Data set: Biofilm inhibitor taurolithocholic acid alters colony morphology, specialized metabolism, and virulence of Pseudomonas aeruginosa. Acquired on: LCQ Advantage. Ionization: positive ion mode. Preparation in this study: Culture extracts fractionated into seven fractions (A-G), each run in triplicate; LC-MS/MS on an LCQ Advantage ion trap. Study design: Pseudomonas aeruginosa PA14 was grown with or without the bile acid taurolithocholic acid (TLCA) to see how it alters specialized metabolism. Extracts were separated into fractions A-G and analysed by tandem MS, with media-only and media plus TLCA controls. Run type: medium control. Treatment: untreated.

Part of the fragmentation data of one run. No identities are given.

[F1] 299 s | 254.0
**>25%** 195.0 237.0 194.0
**5-25%** 254.1 219.9 196.0 234.7 209.1
**<5%** 238.1 239.4 221.6 212.0 185.0

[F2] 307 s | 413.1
**>25%** 413.0 301.0
**5-25%** 214.2 381.3 367.9 333.7
**<5%** 368.7 170.6 135.7 351.8

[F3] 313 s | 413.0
**>25%** 413.0 300.9 344.6
**5-25%** 301.7 249.8 244.9 399.5 359.6 395.3 284.7 369.7 355.8
**<5%** 188.7 317.0 382.5 324.7 384.4 327.9 306.5 389.1

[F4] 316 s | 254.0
**>25%** 194.0 195.1 236.9
**5-25%** 160.8 254.1 166.0 190.7 211.1 247.0 220.2 221.1 239.7
**<5%** 238.4 192.0 189.8

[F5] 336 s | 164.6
**>25%** 149.5 131.7
**5-25%** 117.7 133.6 132.6 150.5 148.4 104.4 119.0 146.7
**<5%** 100.9 152.4

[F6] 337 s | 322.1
**>25%** 303.0 320.0 236.7 307.7 292.8
**5-25%** 303.7 259.1 250.3
**<5%** 289.6

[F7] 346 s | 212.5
**>25%** 212.2 194.8 149.8 94.9
**5-25%** 197.2 86.7 119.8 176.4 179.6 106.0 123.0
**<5%** 133.7 181.0 148.6

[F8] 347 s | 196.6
**>25%** 163.6 181.6
**5-25%** 181.0 164.9
**<5%** 169.9 105.1 182.4 123.4

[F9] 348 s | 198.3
**>25%** 180.1 165.6 183.2 112.7 167.1 181.1 120.7 149.8
**5-25%** 162.8 168.6

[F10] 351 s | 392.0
**>25%** 149.0 278.8 166.7
**5-25%** 260.3 279.7
**<5%** 278.1 149.9

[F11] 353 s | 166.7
**>25%** 148.6 152.6 104.8 120.0
**5-25%** 151.6 134.8 132.6
**<5%** 121.0 137.7

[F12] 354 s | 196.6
**>25%** 163.6 181.6
**5-25%** 180.9
**<5%** 178.6 182.8 111.9 169.0 150.0
